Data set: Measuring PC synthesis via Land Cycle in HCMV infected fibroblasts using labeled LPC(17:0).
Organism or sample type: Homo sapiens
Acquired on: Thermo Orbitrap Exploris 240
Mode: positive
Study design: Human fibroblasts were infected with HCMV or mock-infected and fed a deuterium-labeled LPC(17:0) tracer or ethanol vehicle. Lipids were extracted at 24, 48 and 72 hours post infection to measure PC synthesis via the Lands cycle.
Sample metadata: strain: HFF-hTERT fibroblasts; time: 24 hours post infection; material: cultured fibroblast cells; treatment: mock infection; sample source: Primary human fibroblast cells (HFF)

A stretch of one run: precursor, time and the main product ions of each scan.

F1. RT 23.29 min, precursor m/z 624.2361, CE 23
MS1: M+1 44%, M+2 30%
Product m/z | 124.1004 | 141.9946 | 202.0894 | 228.9643 | 406.0433
relative abundance | 53 | 56 | 100 | 74 | 56

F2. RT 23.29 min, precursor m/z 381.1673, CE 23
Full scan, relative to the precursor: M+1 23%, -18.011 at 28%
Product m/z | 154.1837 | 202.0660 | 206.7785 | 228.9665 | 317.7916 | 381.1672
relative abundance | 5 | 9 | 4 | 9 | 6 | 100

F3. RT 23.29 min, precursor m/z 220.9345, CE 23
Product m/z | 90.9766 | 171.0666 | 202.0892
relative abundance | 100 | 17 | 30

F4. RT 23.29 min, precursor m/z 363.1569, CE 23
Product m/z | 55.9590 | 64.0037 | 66.8944 | 68.0018 | 72.9528 | 126.1707 | 200.7931 | 202.0893 | 233.0555 | 338.0857 | 363.1570
relative abundance | 17 | 18 | 16 | 18 | 18 | 17 | 21 | 32 | 32 | 18 | 100

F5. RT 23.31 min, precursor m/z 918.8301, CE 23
Product m/z | 200.1634 | 202.0893 | 339.6586 | 357.7498 | 455.8928 | 497.1138 | 603.5886 | 879.0033 | 905.4866
relative abundance | 57 | 100 | 55 | 57 | 65 | 88 | 62 | 61 | 68

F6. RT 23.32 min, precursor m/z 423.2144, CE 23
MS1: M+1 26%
Product m/z | 56.0187 | 90.1212 | 130.1028 | 167.1658 | 187.0633 | 196.0452 | 228.9634 | 397.3078 | 403.7127
relative abundance | 74 | 61 | 64 | 62 | 64 | 65 | 100 | 57 | 65

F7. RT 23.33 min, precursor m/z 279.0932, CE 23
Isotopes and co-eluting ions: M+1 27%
Product m/z | 90.0219 | 130.1722 | 187.9503 | 228.9638 | 251.7194 | 279.0934
relative abundance | 6 | 6 | 6 | 7 | 5 | 100

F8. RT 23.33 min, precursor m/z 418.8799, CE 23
Product m/z | 51.0364 | 69.0599 | 86.0556 | 98.0223 | 119.1547 | 202.0893 | 246.8663 | 328.9201 | 350.8935
relative abundance | 51 | 60 | 53 | 51 | 54 | 100 | 50 | 54 | 57

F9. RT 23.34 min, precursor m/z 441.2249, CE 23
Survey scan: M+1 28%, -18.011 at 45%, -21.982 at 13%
Product m/z | 79.9185 | 82.8924 | 162.8947 | 228.9628 | 344.9277 | 373.1920 | 441.2246
relative abundance | 3 | 3 | 3 | 5 | 3 | 3 | 100

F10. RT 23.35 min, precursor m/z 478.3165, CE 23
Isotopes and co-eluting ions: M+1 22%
Product m/z | 140.9393 | 222.1700 | 228.9700 | 378.1026 | 448.1622
relative abundance | 15 | 15 | 100 | 16 | 19

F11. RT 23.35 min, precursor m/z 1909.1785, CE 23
Product m/z | 169.1585 | 228.9660 | 341.2116 | 405.8701 | 464.5665 | 549.7073 | 597.7020 | 658.7839 | 952.3754
relative abundance | 86 | 90 | 98 | 89 | 95 | 89 | 99 | 88 | 100

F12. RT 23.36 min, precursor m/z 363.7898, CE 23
Product m/z | 73.9890 | 228.9610 | 289.0748
relative abundance | 92 | 100 | 99

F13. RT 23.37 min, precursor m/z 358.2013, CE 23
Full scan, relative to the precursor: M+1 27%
Product m/z | 88.9785 | 228.9689 | 358.2038
relative abundance | 80 | 100 | 72

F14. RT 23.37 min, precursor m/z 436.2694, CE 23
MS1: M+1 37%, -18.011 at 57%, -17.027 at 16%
Product m/z | 202.1180 | 228.9676 | 314.8481 | 409.1841 | 428.7607
relative abundance | 74 | 86 | 100 | 72 | 70

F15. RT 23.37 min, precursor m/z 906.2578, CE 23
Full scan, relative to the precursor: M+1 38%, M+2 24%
Product m/z | 202.0893 | 240.9549 | 305.3579 | 309.2853 | 350.0411 | 429.0863 | 445.0355 | 540.5320 | 635.9174 | 816.9976 | 841.3428
relative abundance | 100 | 55 | 51 | 51 | 48 | 58 | 60 | 56 | 65 | 60 | 59

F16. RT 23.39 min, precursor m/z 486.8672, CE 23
Product m/z | 59.0610 | 109.1076 | 202.0892 | 392.6856 | 428.9158 | 469.1834
relative abundance | 55 | 53 | 100 | 56 | 64 | 89

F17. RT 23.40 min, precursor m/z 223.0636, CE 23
Product m/z | 87.0354 | 113.9277 | 223.0636
relative abundance | 22 | 26 | 100

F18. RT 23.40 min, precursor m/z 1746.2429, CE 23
Product m/z | 162.1778 | 192.5786 | 196.8324 | 228.4285 | 228.9683 | 264.3892 | 285.6913 | 426.9757 | 534.4361 | 740.4541 | 862.3616 | 904.4190 | 1019.5571 | 1485.2441
relative abundance | 43 | 47 | 46 | 43 | 100 | 46 | 50 | 49 | 44 | 48 | 47 | 47 | 47 | 53

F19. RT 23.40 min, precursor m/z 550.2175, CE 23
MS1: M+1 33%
Product m/z | 177.8628 | 228.9695 | 453.9672 | 465.1798 | 533.7840
relative abundance | 22 | 100 | 22 | 23 | 23

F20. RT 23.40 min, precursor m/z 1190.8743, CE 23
Product m/z | 174.0262 | 191.8618 | 202.0891 | 258.9839 | 354.9742 | 400.4754 | 417.4781
relative abundance | 51 | 56 | 100 | 65 | 66 | 50 | 53

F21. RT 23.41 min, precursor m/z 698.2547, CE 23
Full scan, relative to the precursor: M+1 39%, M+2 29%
Product m/z | 83.0047 | 116.9722 | 193.0817 | 202.0893 | 228.9623 | 239.0945 | 293.8326 | 351.7940 | 408.0246 | 673.1320
relative abundance | 55 | 52 | 55 | 100 | 68 | 88 | 59 | 54 | 58 | 67

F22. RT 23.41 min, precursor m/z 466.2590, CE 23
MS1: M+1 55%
Product m/z | 56.0851 | 63.6025 | 63.6614 | 69.5060 | 70.2299 | 117.1622 | 362.9787 | 432.4955
relative abundance | 89 | 97 | 85 | 92 | 86 | 99 | 95 | 100

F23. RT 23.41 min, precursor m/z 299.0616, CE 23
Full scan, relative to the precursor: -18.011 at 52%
Product m/z | 79.9525 | 225.1281 | 299.0620
relative abundance | 58 | 68 | 100

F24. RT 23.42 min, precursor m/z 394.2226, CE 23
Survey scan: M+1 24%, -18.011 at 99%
Product m/z | 55.0132 | 88.9782 | 105.8556 | 228.9610
relative abundance | 82 | 100 | 77 | 93

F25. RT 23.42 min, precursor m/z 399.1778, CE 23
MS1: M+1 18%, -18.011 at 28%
Product m/z | 75.0675 | 81.9914 | 89.0760 | 117.8714 | 202.0658 | 228.9688 | 231.8312 | 399.1777
relative abundance | 2 | 2 | 2 | 2 | 4 | 12 | 2 | 100

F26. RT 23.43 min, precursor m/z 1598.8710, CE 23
Product m/z | 155.7536 | 162.1164 | 191.8970 | 214.4836 | 228.9603 | 237.2524 | 246.6529 | 550.7264 | 554.1937 | 868.9565 | 884.3677 | 936.0585 | 1077.3298 | 1245.1716
relative abundance | 81 | 85 | 86 | 83 | 85 | 82 | 82 | 90 | 81 | 89 | 100 | 96 | 93 | 86

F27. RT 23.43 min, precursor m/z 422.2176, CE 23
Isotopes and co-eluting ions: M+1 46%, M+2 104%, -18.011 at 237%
Product m/z | 81.9052 | 220.0632 | 296.7227 | 345.3943
relative abundance | 81 | 81 | 100 | 98

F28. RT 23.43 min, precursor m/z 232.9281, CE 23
Product m/z | 59.9235 | 111.8750 | 212.2372
relative abundance | 99 | 100 | 86

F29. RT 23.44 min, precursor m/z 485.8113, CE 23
Product m/z | 180.0952 | 228.9660 | 363.1031
relative abundance | 57 | 100 | 49

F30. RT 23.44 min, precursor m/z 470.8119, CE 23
Product m/z | 66.5444 | 69.4726 | 90.7689 | 172.7099 | 172.8675 | 175.5276 | 185.5625 | 204.7253 | 455.6018
relative abundance | 85 | 93 | 91 | 91 | 97 | 86 | 100 | 99 | 90

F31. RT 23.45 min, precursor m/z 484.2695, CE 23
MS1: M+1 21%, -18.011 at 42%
Product m/z | 141.8298 | 147.9301 | 228.9686 | 245.7792 | 397.8792 | 484.2746
relative abundance | 43 | 51 | 96 | 48 | 46 | 100

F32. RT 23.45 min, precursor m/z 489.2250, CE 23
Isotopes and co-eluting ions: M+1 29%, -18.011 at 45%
Product m/z | 110.9127 | 203.0701 | 213.8451 | 317.7593 | 330.0193 | 426.2722 | 459.8511 | 489.2246
relative abundance | 6 | 6 | 6 | 6 | 6 | 5 | 8 | 100

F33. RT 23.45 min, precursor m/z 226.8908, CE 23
Product m/z | 83.1016 | 127.9264 | 134.9260 | 147.9167 | 168.1668 | 182.0299 | 226.8914
relative abundance | 69 | 71 | 70 | 72 | 81 | 71 | 100

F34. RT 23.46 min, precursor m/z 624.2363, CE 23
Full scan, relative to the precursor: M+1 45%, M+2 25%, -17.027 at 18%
Product m/z | 117.1219 | 147.9069 | 177.0201 | 215.8111 | 215.9043 | 228.9677 | 248.9864 | 339.8806 | 604.6960 | 611.3992
relative abundance | 73 | 58 | 59 | 60 | 62 | 100 | 57 | 65 | 68 | 64

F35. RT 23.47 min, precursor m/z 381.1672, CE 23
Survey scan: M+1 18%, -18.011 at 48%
Product m/z | 57.0839 | 64.0378 | 160.8645 | 202.0780 | 203.0847 | 228.9644 | 256.1707 | 381.1669
relative abundance | 4 | 5 | 6 | 34 | 5 | 9 | 5 | 100

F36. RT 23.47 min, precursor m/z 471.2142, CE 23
Product m/z | 201.0938 | 202.0778 | 203.0832 | 228.9687 | 323.8020 | 414.2096 | 471.2135
relative abundance | 15 | 95 | 25 | 35 | 16 | 17 | 100

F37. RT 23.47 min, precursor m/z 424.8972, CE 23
Product m/z | 63.9863 | 73.0382 | 184.8139 | 202.0779 | 284.8153 | 356.8472
relative abundance | 13 | 11 | 12 | 100 | 14 | 13

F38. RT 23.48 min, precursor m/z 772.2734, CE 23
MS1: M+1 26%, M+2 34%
Product m/z | 88.9781 | 202.0776 | 203.0837 | 216.8328 | 228.9642 | 285.9553 | 307.3419 | 550.9279 | 561.9120 | 634.9662
relative abundance | 21 | 100 | 20 | 19 | 35 | 18 | 19 | 26 | 24 | 22

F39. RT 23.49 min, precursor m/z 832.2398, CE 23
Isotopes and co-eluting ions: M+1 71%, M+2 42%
Product m/z | 202.0773 | 203.0831 | 221.0851 | 225.0419 | 228.9687 | 239.0956 | 281.0515 | 299.0619 | 333.8188 | 355.0699 | 359.0299 | 415.0379 | 429.0910 | 544.4415
relative abundance | 36 | 9 | 10 | 8 | 12 | 15 | 17 | 25 | 8 | 100 | 18 | 17 | 11 | 8

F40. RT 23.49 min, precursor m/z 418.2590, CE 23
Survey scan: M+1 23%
Product m/z | 66.9510 | 79.0055 | 85.8797 | 155.9731 | 165.8045 | 182.0000 | 183.1069 | 202.0778 | 350.8944
relative abundance | 19 | 19 | 17 | 17 | 21 | 20 | 19 | 100 | 23

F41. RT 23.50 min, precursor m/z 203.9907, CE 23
Product m/z | 61.9048 | 95.9563 | 96.0899 | 125.8535 | 202.0779 | 203.9905
relative abundance | 17 | 16 | 20 | 17 | 88 | 100

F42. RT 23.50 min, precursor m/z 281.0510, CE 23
Product m/z | 84.0067 | 88.9205 | 108.0528 | 202.0781 | 275.1469 | 281.0507
relative abundance | 19 | 22 | 18 | 100 | 18 | 36

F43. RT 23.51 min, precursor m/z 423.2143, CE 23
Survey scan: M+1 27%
Product m/z | 71.9725 | 86.8653 | 204.9908 | 228.9662 | 228.9797 | 245.8098 | 395.7504 | 409.8265 | 423.2136
relative abundance | 7 | 9 | 6 | 44 | 6 | 6 | 7 | 7 | 100

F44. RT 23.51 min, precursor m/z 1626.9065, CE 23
Product m/z | 191.1050 | 204.0160 | 463.9353 | 468.5154 | 541.7953 | 675.0739 | 908.3896 | 967.3419 | 1112.1803
relative abundance | 88 | 90 | 82 | 85 | 83 | 96 | 95 | 100 | 89

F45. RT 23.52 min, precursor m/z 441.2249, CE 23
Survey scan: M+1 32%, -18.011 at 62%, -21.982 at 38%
Product m/z | 163.9585 | 202.0658 | 299.0356 | 412.0244 | 420.1945 | 441.2244
relative abundance | 3 | 6 | 3 | 3 | 3 | 100

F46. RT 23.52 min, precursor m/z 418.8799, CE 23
Product m/z | 52.9566 | 106.0723 | 114.0440 | 228.9695
relative abundance | 93 | 93 | 94 | 100

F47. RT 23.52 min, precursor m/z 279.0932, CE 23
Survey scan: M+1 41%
Product m/z | 69.0703 | 148.0390 | 160.1772 | 213.9744 | 228.9626 | 230.1690 | 259.1568 | 279.0933
relative abundance | 5 | 6 | 5 | 5 | 7 | 5 | 5 | 100

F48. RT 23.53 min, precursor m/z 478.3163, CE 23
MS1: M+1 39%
Product m/z | 135.8698 | 169.2134 | 228.9665 | 389.8054 | 413.3729 | 445.7979 | 446.7932 | 449.1903 | 463.8066
relative abundance | 45 | 46 | 100 | 56 | 47 | 71 | 47 | 42 | 95

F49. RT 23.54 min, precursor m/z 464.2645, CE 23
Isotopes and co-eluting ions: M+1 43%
Product m/z | 77.9667 | 110.1100 | 198.2207 | 228.9695
relative abundance | 59 | 60 | 67 | 100

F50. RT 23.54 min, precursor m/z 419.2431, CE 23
Product m/z | 65.0880 | 136.9882 | 190.1124 | 220.9344 | 228.9684 | 282.9043 | 339.7153 | 350.8931
relative abundance | 73 | 65 | 84 | 75 | 93 | 72 | 64 | 100

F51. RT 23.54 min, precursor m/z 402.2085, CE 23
Product m/z | 50.3232 | 50.3250 | 52.8807 | 54.3144 | 62.3568 | 67.2864 | 75.6000 | 84.6799 | 160.9574 | 223.7225 | 239.2011 | 242.3581 | 249.3598 | 316.5940
relative abundance | 75 | 76 | 79 | 77 | 100 | 75 | 74 | 77 | 95 | 75 | 75 | 82 | 75 | 83

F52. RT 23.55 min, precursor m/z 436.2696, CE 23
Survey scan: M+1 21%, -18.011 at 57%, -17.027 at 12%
Product m/z | 172.8377 | 199.9166 | 228.9634 | 256.8167 | 400.1672
relative abundance | 69 | 63 | 100 | 65 | 75

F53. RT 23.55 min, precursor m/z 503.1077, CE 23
Product m/z | 85.9465 | 171.0470 | 183.1718 | 228.9590 | 228.9721 | 281.0510 | 299.0616 | 326.9026 | 350.4003 | 415.0370 | 467.7585
relative abundance | 26 | 28 | 33 | 41 | 29 | 42 | 100 | 27 | 29 | 53 | 35

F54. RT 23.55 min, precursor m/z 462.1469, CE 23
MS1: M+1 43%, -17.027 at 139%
Product m/z | 50.0430 | 54.9685 | 66.9622 | 71.8987 | 312.7999 | 384.9038
relative abundance | 73 | 73 | 86 | 81 | 100 | 80

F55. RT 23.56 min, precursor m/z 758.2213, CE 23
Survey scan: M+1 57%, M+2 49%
Product m/z | 149.0455 | 167.0556 | 221.0847 | 225.0433 | 239.0948 | 281.0512 | 299.0615 | 341.0172 | 355.0699 | 359.0280 | 415.0361 | 429.0885 | 503.1071 | 758.2205
relative abundance | 9 | 12 | 15 | 11 | 19 | 37 | 100 | 10 | 50 | 47 | 56 | 70 | 63 | 10

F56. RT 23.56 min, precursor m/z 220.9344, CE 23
Product m/z | 90.9766 | 165.0553
relative abundance | 100 | 15

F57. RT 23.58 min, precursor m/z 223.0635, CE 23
Product m/z | 82.1154 | 184.0202 | 223.0635
relative abundance | 15 | 15 | 100

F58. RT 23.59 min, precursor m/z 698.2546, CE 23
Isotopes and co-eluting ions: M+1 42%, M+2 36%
Product m/z | 80.9481 | 165.8692 | 182.2329 | 228.9669 | 240.0238 | 295.1032 | 303.1630 | 321.1464 | 434.2029 | 468.9241
relative abundance | 61 | 48 | 49 | 100 | 50 | 56 | 46 | 47 | 51 | 50

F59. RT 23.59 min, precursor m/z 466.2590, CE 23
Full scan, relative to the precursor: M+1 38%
Product m/z | 56.0422 | 105.0022 | 109.8779 | 162.8129 | 164.1707 | 202.0893 | 228.9554 | 228.9708
relative abundance | 16 | 16 | 16 | 16 | 17 | 35 | 38 | 100

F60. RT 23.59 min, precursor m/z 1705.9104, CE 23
Product m/z | 159.5011 | 202.0892 | 239.0774 | 280.6134 | 770.2966 | 988.6655
relative abundance | 51 | 100 | 52 | 59 | 60 | 61

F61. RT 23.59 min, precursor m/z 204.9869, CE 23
Product m/z | 70.8810 | 88.9780 | 146.9881 | 165.0743 | 202.0893 | 204.9869
relative abundance | 12 | 20 | 14 | 13 | 23 | 100

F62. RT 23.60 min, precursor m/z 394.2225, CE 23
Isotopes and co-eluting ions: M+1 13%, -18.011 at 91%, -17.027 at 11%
Product m/z | 152.0244 | 183.2080 | 221.0149 | 224.0250 | 228.9643 | 315.2850
relative abundance | 52 | 56 | 61 | 60 | 100 | 59

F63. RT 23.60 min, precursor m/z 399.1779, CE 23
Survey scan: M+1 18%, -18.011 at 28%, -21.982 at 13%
Product m/z | 63.9219 | 63.9372 | 79.0481 | 98.8974 | 202.0894 | 228.9593 | 277.8046 | 324.2145 | 399.1776
relative abundance | 2 | 2 | 2 | 3 | 5 | 2 | 2 | 2 | 100

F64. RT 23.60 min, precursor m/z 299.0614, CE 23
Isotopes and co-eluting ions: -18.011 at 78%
Product m/z | 63.9879 | 76.9008 | 88.1143 | 127.1103 | 225.1267 | 235.1874 | 288.0950 | 299.0626
relative abundance | 65 | 63 | 66 | 63 | 100 | 79 | 62 | 85

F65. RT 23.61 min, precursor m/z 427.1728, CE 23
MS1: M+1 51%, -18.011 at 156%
Product m/z | 102.0917 | 103.9922 | 202.0893 | 297.8327 | 365.9660 | 427.1709
relative abundance | 18 | 16 | 29 | 19 | 17 | 100

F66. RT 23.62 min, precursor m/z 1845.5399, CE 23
Product m/z | 174.3376 | 202.0892 | 204.3214 | 214.1391 | 411.1943 | 1320.7075
relative abundance | 59 | 100 | 67 | 57 | 57 | 66

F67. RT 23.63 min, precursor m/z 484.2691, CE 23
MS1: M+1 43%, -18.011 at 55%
Product m/z | 65.0864 | 66.9474 | 87.0243 | 116.1050 | 228.9685 | 238.7788 | 400.8634 | 403.3284 | 484.2742
relative abundance | 42 | 35 | 39 | 39 | 62 | 38 | 40 | 40 | 100

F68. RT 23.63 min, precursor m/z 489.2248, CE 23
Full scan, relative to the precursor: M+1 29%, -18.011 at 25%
Product m/z | 65.9388 | 113.9841 | 118.8646 | 179.0908 | 202.0894 | 211.0599 | 228.9683 | 247.9662 | 438.7198 | 489.2249
relative abundance | 6 | 5 | 6 | 6 | 11 | 6 | 11 | 5 | 6 | 100

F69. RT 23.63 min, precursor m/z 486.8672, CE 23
Product m/z | 61.4464 | 61.6610 | 67.3398 | 67.9722 | 70.8321 | 72.7618 | 79.1507 | 95.5996 | 272.4384 | 361.6714 | 441.3275
relative abundance | 93 | 87 | 75 | 84 | 86 | 86 | 87 | 81 | 86 | 100 | 87

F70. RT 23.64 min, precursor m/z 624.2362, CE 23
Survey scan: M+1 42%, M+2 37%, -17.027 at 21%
Product m/z | 82.0667 | 85.9423 | 88.9113 | 182.7873 | 202.0894 | 210.7876 | 211.8937 | 228.9626 | 340.6675 | 464.4737
relative abundance | 56 | 60 | 54 | 56 | 100 | 52 | 59 | 75 | 49 | 55

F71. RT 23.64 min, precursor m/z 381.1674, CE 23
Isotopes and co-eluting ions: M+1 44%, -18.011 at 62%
Product m/z | 55.0313 | 55.0472 | 76.9736 | 111.1438 | 124.0163 | 228.9692 | 293.7969 | 310.3427 | 381.1676
relative abundance | 5 | 5 | 5 | 5 | 5 | 8 | 6 | 7 | 100

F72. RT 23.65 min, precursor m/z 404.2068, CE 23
Product m/z | 64.0438 | 136.0252 | 138.9056 | 327.0196 | 342.8988
relative abundance | 92 | 80 | 82 | 78 | 100

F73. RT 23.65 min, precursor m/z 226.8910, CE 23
Product m/z | 55.0403 | 159.9874 | 160.8820 | 182.2127 | 185.1948 | 226.8908
relative abundance | 72 | 84 | 66 | 64 | 60 | 100

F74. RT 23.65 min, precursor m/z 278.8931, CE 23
Product m/z | 55.9039 | 61.0013 | 202.0893 | 235.2261
relative abundance | 50 | 59 | 100 | 54

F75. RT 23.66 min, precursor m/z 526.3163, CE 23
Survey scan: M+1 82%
Product m/z | 134.0106 | 146.9996 | 173.9324 | 202.0893 | 219.1417 | 269.1157 | 271.1975
relative abundance | 53 | 57 | 57 | 100 | 55 | 51 | 51

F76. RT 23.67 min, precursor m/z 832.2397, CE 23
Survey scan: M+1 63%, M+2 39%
Product m/z | 107.9671 | 202.0892 | 221.0840 | 228.9659 | 281.0510 | 299.0623 | 332.8404 | 355.0702 | 359.0290 | 415.0367 | 464.0004
relative abundance | 13 | 17 | 15 | 72 | 19 | 26 | 9 | 100 | 18 | 19 | 10

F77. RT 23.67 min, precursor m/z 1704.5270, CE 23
Product m/z | 202.0891 | 228.9676 | 389.8004 | 1484.0067
relative abundance | 54 | 100 | 27 | 29

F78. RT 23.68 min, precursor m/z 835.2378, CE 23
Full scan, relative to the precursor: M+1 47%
Product m/z | 107.9668 | 202.0890 | 408.0986 | 492.3887
relative abundance | 100 | 97 | 63 | 65

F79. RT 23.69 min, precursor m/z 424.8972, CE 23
Product m/z | 66.0702 | 131.0333 | 202.0892 | 235.1864 | 367.4465 | 382.7400
relative abundance | 51 | 49 | 100 | 48 | 47 | 48

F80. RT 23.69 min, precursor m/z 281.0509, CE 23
Product m/z | 74.9036 | 78.0937 | 83.9028 | 148.1956 | 188.7886 | 204.7738 | 205.1948 | 218.0589 | 276.2732 | 281.0510
relative abundance | 63 | 69 | 61 | 61 | 66 | 62 | 70 | 67 | 67 | 100

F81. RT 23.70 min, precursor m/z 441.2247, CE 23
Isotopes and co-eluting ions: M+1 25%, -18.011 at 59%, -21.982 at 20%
Product m/z | 55.9083 | 147.1644 | 202.0893 | 279.0656 | 385.1259 | 410.6926 | 441.2243
relative abundance | 3 | 3 | 7 | 3 | 3 | 3 | 100

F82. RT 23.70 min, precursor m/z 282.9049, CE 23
Product m/z | 117.8669 | 128.9526 | 228.9603
relative abundance | 97 | 99 | 100

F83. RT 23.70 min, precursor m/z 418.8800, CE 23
Product m/z | 50.8347 | 52.2758 | 57.5211 | 61.3543 | 76.9110 | 90.7055 | 116.3767 | 172.7205 | 180.7479 | 266.0467
relative abundance | 84 | 92 | 97 | 96 | 98 | 96 | 94 | 89 | 97 | 100

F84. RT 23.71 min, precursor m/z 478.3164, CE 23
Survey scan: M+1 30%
Product m/z | 142.8705 | 164.9875 | 228.9706 | 372.9017
relative abundance | 86 | 99 | 100 | 97

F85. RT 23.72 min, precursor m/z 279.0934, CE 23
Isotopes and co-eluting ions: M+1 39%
Product m/z | 103.0312 | 202.0893 | 228.9678 | 279.0931
relative abundance | 5 | 10 | 11 | 100

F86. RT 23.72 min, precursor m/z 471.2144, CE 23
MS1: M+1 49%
Product m/z | 65.9461 | 77.8727 | 188.1863 | 202.0779 | 203.0830 | 243.1403 | 251.7845 | 268.7319 | 342.9284 | 471.2141
relative abundance | 17 | 13 | 15 | 100 | 14 | 16 | 13 | 12 | 13 | 54

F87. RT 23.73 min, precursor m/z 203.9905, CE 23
Product m/z | 64.0433 | 64.0572 | 146.9662 | 202.0779 | 203.9907
relative abundance | 17 | 18 | 18 | 88 | 100

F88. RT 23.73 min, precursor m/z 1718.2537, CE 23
Product m/z | 201.4789 | 202.0782 | 213.0754 | 228.9632 | 253.4384 | 288.3329 | 308.5036 | 388.0278 | 521.8016 | 634.6336 | 741.4675 | 846.7786 | 1406.9370 | 1612.9535
relative abundance | 21 | 100 | 22 | 27 | 22 | 25 | 25 | 22 | 21 | 25 | 29 | 24 | 29 | 27

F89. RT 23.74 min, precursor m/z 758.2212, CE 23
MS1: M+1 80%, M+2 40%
Product m/z | 149.0451 | 202.0778 | 221.0847 | 225.0431 | 239.0955 | 281.0508 | 299.0617 | 341.0180 | 355.0700 | 359.0280 | 415.0364 | 429.0892 | 503.1071 | 560.4783
relative abundance | 11 | 36 | 21 | 10 | 18 | 28 | 100 | 11 | 50 | 35 | 40 | 46 | 59 | 7

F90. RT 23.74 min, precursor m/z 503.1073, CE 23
Product m/z | 149.0450 | 165.1933 | 165.8427 | 202.0778 | 228.9631 | 255.0860 | 281.0517 | 299.0620 | 318.2966 | 355.3658 | 415.0378 | 434.0169 | 464.5327 | 482.4060
relative abundance | 30 | 16 | 17 | 100 | 21 | 21 | 24 | 85 | 17 | 19 | 38 | 18 | 20 | 19

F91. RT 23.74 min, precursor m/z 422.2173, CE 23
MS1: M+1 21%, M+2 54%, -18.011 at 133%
Product m/z | 165.7911 | 202.0779 | 236.9063 | 302.1117
relative abundance | 18 | 100 | 15 | 17
